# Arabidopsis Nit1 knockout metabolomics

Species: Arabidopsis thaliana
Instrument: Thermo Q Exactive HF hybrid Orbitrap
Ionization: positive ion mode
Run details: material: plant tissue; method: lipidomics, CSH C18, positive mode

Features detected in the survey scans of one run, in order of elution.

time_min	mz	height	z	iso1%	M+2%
12.33	1122.0765	5.1e5	-	-	-
12.34	681.6349	3.9e6	1	52	18
12.34	367.2679	2.5e6	-	-	-
12.34	479.3935	1.5e6	-	-	-
12.34	698.6615	1.5e6	1	68	-
12.34	1100.0139	1.4e6	1	95	-
12.34	121.6706	9.1e5	-	-	-
12.34	121.7820	7.8e5	-	-	-
12.34	964.9797	7.8e5	1	77	-
12.34	613.5720	7.5e5	1	53	-
12.34	1077.0547	5.6e5	1	70	-
12.34	1135.0899	4.8e6	1	83	36
12.34	131.1626	4.3e6	-	-	-
12.34	1005.0119	1.7e6	1	81	34
12.36	1027.9799	5.0e6	1	79	34
12.36	1049.9617	3.8e6	1	79	34
12.36	659.6349	3.8e6	1	48	-
12.36	1115.0854	2.1e6	1	111	59
12.36	1129.1024	6.5e5	1	87	-
12.36	1109.0737	5.1e5	1	85	-
12.37	1083.0582	1.4e6	1	82	-
12.37	279.1455	8.1e5	-	-	-
12.38	1033.0434	2.9e6	1	78	34
12.38	749.6971	8.5e5	1	63	-
12.38	619.6191	7.0e5	1	58	-
12.38	1168.0761	5.2e5	-	-	-
12.40	214.1057	7.1e5	-	-	-
12.40	1138.1083	6.6e5	1	65	-
12.40	1073.0768	6.5e5	1	78	-
12.41	1177.1382	6.4e5	1	115	-
12.41	1151.1212	5.3e6	1	93	39
12.42	131.1626	4.8e6	-	-	-
12.42	283.2750	5.1e5	-	-	-
12.43	1191.1524	3.1e6	1	77	32
12.43	1061.0739	1.3e6	1	80	31
12.43	210.0845	5.4e5	-	-	-
12.43	1101.1057	1.5e6	1	87	33
12.46	478.3900	5.0e6	-	-	-
12.46	1179.1523	1.3e6	1	94	37
12.46	338.3422	7.4e5	-	-	-
12.46	532.4402	6.6e5	-	-	-
12.46	149.0308	6.0e5	-	-	-
12.46	151.0277	5.8e5	-	-	-
12.46	121.0287	6.2e5	-	-	-
12.46	1090.1078	5.4e5	-	-	-
12.47	279.1740	8.0e5	-	-	-
12.53	160.0231	7.5e5	-	-	-
12.53	338.2333	7.5e5	-	-	-
12.54	141.0007	4.8e6	-	-	-
12.54	214.0804	2.0e6	-	-	-
12.55	206.0897	2.8e6	-	-	-
12.55	279.1415	9.1e5	-	-	-
12.56	214.0324	5.2e5	-	-	-
12.58	281.1654	2.2e6	-	-	-
12.58	352.2489	9.4e5	-	-	-
12.58	380.2801	1.9e6	-	-	-
12.59	191.0706	2.7e6	-	-	-
12.59	159.0113	1.8e6	-	-	-
12.59	167.0342	1.2e6	1	6	-
12.59	210.0845	5.0e5	-	-	-
12.60	265.1441	6.1e5	-	-	-
12.61	209.0812	3.8e6	-	-	-
12.62	381.2838	5.7e5	-	-	-
12.63	149.0309	6.1e5	-	-	-
12.65	130.1639	6.3e5	-	-	-
12.66	277.9110	5.5e5	-	-	-
12.68	413.2669	4.3e6	1	26	5
12.68	236.0722	3.2e6	-	-	-
12.68	144.1750	1.2e6	-	-	-
12.68	323.1972	1.2e6	-	-	-
12.68	129.1025	8.9e5	-	-	-
12.69	131.1626	4.8e6	-	-	-
12.69	132.1385	1.1e6	-	-	-
12.69	216.9230	2.8e6	-	-	-
12.69	156.1134	2.1e6	-	-	-
12.69	218.9202	9.2e5	-	-	-
12.70	247.1670	2.7e6	1	14	-
12.70	362.9270	2.7e6	-	-	-
12.70	430.9146	2.6e6	-	-	-
12.70	317.1156	2.5e6	1	22	11
12.70	294.9396	1.4e6	-	-	-
12.70	352.8982	1.4e6	-	-	-
12.70	420.8856	1.4e6	-	-	-
12.70	498.9022	1.3e6	-	-	-
12.70	158.9643	1.3e6	-	-	-
12.70	566.8894	1.2e6	-	-	-
12.70	488.8735	9.8e5	-	-	-
12.70	556.8612	7.8e5	-	-	-
12.70	429.2409	5.2e5	1	38	-
12.70	178.0954	5.0e5	-	-	-
12.71	242.1211	2.2e6	1	13	-
12.71	187.0579	1.8e6	1	15	9
12.71	252.0461	8.1e5	-	-	-
12.71	488.9569	5.1e5	-	-	-
12.71	194.1176	5.1e5	-	-	-
12.72	300.1452	3.0e6	-	-	-
12.72	258.0981	1.7e6	-	-	-
12.72	284.9940	1.2e6	-	-	-
12.72	200.0741	1.2e6	1	7	-
12.72	420.9690	5.3e5	-	-	-
12.72	198.9570	1.4e6	-	-	-
12.73	324.2176	2.9e6	1	21	-
12.73	164.9209	9.4e5	-	-	-
12.73	264.9288	6.9e5	-	-	-
12.75	258.1503	5.8e5	-	-	-
12.75	362.9271	1.1e6	1	5	-
12.75	430.9146	9.4e5	-	-	-
12.75	294.9396	6.8e5	-	-	-
12.75	230.1407	6.5e5	1	14	-
12.75	420.8858	5.3e5	-	-	-
12.76	352.8982	5.6e5	-	-	-
12.85	163.1332	1.4e6	-	-	-
